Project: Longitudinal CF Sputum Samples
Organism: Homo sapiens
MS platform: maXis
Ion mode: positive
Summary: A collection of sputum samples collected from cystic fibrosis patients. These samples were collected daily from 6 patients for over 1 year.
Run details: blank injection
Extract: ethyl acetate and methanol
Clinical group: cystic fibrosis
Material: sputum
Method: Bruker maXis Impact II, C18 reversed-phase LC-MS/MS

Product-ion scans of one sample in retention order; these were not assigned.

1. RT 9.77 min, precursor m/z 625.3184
{"Mz": [123.040, 193.084, 209.076, 237.112, 267.124, 295.151, 475.990, 477.996, 540.010, 558.018, 622.030, 623.034],
 "i": [8, 5, 4, 5, 5, 4, 5, 4, 15, 7, 100, 36]}

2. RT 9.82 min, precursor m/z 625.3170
{"Mz": [123.037, 137.056, 153.049, 193.082, 195.094, 267.124, 309.129, 323.141, 325.126, 365.192, 455.995, 475.986, 477.992, 540.002, 541.018, 558.022, 622.032, 623.031],
 "i": [8, 8, 5, 10, 4, 4, 5, 6, 8, 4, 5, 6, 13, 19, 5, 11, 100, 31]}

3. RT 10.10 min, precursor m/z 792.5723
{"Mz": [86.092, 97.095, 111.114, 184.072, 185.076, 265.254, 267.270, 339.294, 341.305, 352.288, 603.537, 605.552, 606.555, 607.561],
 "i": [6, 5, 6, 100, 9, 8, 5, 9, 13, 9, 5, 97, 45, 12]}

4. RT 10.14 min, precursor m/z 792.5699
{"Mz": [85.098, 95.082, 109.099, 184.072, 185.077, 265.254, 339.290, 341.308, 352.286, 603.533, 604.543, 605.552, 606.556, 607.555],
 "i": [4, 7, 6, 100, 8, 8, 8, 7, 9, 4, 6, 88, 35, 9]}

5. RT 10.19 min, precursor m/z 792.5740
{"Mz": [184.073, 185.076, 265.253, 267.269, 341.308, 352.286, 603.539, 605.551, 606.555, 607.559],
 "i": [100, 11, 11, 7, 7, 8, 4, 90, 36, 9]}

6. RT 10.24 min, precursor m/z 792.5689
{"Mz": [95.082, 97.097, 184.073, 185.075, 265.252, 267.270, 339.289, 341.303, 352.288, 603.541, 605.551, 606.557, 607.558],
 "i": [5, 4, 100, 9, 6, 6, 5, 7, 8, 4, 76, 39, 6]}

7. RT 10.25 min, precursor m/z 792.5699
{"Mz": [81.065, 109.097, 184.072, 185.075, 265.253, 267.268, 339.294, 341.305, 352.285, 605.553, 606.555, 607.561],
 "i": [4, 5, 100, 12, 7, 5, 5, 10, 7, 66, 31, 9]}

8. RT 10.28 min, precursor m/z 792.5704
{"Mz": [109.099, 123.039, 184.072, 185.076, 186.077, 265.253, 339.293, 341.305, 352.290, 605.552, 606.554, 607.559],
 "i": [5, 4, 100, 9, 5, 7, 11, 6, 9, 88, 36, 7]}

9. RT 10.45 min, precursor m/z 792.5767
{"Mz": [95.081, 97.098, 124.996, 184.073, 185.076, 186.078, 265.253, 267.267, 339.289, 341.306, 352.287, 605.550, 606.555, 607.554],
 "i": [5, 4, 4, 100, 9, 5, 10, 5, 6, 8, 7, 79, 35, 6]}

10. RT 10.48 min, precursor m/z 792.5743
{"Mz": [81.065, 184.073, 185.075, 265.252, 267.270, 339.293, 341.305, 352.286, 605.551, 606.555, 607.559],
 "i": [4, 100, 10, 6, 5, 7, 7, 7, 63, 25, 5]}

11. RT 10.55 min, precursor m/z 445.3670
{"Mz": [97.063, 99.041, 99.077, 123.038, 123.081, 139.070, 151.078, 177.088, 181.082, 183.063, 197.076, 255.125, 443.357, 445.367],
 "i": [3, 4, 3, 8, 3, 3, 4, 3, 4, 4, 4, 4, 8, 100]}

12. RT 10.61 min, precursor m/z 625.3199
{"Mz": [109.094, 121.060, 123.038, 137.056, 193.081, 237.108, 251.127, 255.117, 265.104, 293.139, 323.149, 393.969, 476.001, 477.986, 540.011, 558.019, 622.030, 623.032],
 "i": [6, 10, 18, 5, 7, 10, 9, 9, 8, 8, 7, 7, 6, 9, 22, 7, 100, 12]}

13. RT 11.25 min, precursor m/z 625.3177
{"Mz": [121.059, 123.038, 137.053, 181.080, 193.083, 195.094, 197.072, 209.076, 223.095, 251.129, 267.123, 323.146, 339.138, 455.993, 477.989, 540.005, 622.028, 623.031],
 "i": [7, 12, 8, 12, 10, 9, 8, 8, 7, 7, 11, 7, 8, 7, 9, 18, 100, 26]}

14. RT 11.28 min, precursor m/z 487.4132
{"Mz": [99.042, 121.092, 123.037, 137.054, 163.073, 197.075, 207.099, 209.075, 225.076, 237.111, 277.181, 295.152, 389.225, 485.397, 487.415],
 "i": [5, 4, 10, 5, 7, 7, 5, 6, 4, 4, 4, 4, 4, 20, 100]}

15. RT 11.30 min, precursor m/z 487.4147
{"Mz": [81.066, 109.098, 123.040, 123.080, 125.097, 137.054, 137.094, 166.055, 179.114, 209.073, 223.095, 237.109, 253.104, 255.111, 431.333, 485.397, 487.414],
 "i": [5, 3, 10, 5, 3, 3, 3, 3, 3, 5, 4, 5, 3, 4, 4, 14, 100]}

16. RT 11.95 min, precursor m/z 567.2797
{"Mz": [123.038, 137.056, 181.082, 207.095, 209.075, 223.094, 237.111, 267.126, 279.124, 282.282, 283.283, 293.169, 299.305, 309.328, 310.312, 311.316, 323.153, 327.340],
 "i": [18, 14, 15, 9, 13, 11, 16, 9, 10, 100, 31, 9, 17, 14, 83, 20, 9, 21]}

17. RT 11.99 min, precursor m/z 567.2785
{"Mz": [121.060, 123.042, 137.054, 193.084, 209.076, 221.115, 253.107, 265.106, 267.123, 281.295, 282.280, 283.283, 299.308, 309.329, 310.312, 311.318, 325.165, 327.340],
 "i": [10, 19, 9, 13, 11, 11, 8, 9, 9, 18, 100, 28, 10, 13, 84, 17, 8, 11]}

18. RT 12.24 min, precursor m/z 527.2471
{"Mz": [97.060, 109.097, 121.059, 123.039, 123.079, 137.054, 181.082, 193.082, 195.098, 197.081, 209.078, 221.114, 223.093, 235.132, 237.109, 267.118, 325.162, 525.296],
 "i": [16, 18, 33, 100, 17, 28, 51, 29, 21, 17, 38, 17, 22, 19, 17, 18, 21, 23]}

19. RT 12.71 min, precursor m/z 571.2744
{"Mz": [121.060, 123.039, 137.055, 181.083, 182.087, 193.084, 195.099, 223.090, 239.090, 253.104, 255.115, 267.120, 309.173, 311.148, 313.163, 323.148, 367.177, 569.494],
 "i": [17, 100, 42, 48, 18, 25, 21, 17, 17, 22, 24, 20, 17, 19, 26, 19, 17, 36]}

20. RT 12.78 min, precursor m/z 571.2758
{"Mz": [121.059, 123.038, 137.053, 179.067, 181.083, 183.063, 193.082, 195.096, 197.078, 209.078, 237.109, 253.142, 255.119, 297.133, 313.164, 323.142, 329.158, 569.486],
 "i": [42, 100, 30, 30, 40, 27, 25, 30, 45, 72, 44, 30, 38, 28, 37, 29, 47, 58]}

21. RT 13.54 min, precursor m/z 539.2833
{"Mz": [121.059, 123.039, 179.071, 179.102, 181.083, 193.082, 195.098, 237.108, 279.122, 281.293, 282.280, 283.284, 299.304],
 "i": [5, 21, 4, 5, 10, 4, 6, 9, 4, 10, 100, 16, 11]}

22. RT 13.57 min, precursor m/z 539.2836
{"Mz": [123.039, 137.054, 181.084, 193.081, 195.099, 209.080, 235.130, 237.107, 251.124, 255.122, 279.120, 281.297, 282.280, 283.282, 293.137, 293.174, 295.151, 299.305],
 "i": [19, 7, 13, 7, 6, 7, 9, 7, 5, 7, 8, 12, 100, 17, 11, 6, 7, 15]}

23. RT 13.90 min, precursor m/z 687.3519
{"Mz": [123.039, 137.056, 181.083, 183.058, 197.076, 209.076, 223.098, 237.106, 251.125, 253.101, 255.120, 295.151, 313.164, 329.161, 341.155, 369.195, 385.183, 685.435],
 "i": [22, 20, 13, 10, 11, 12, 8, 10, 22, 10, 31, 10, 12, 11, 11, 10, 13, 100]}
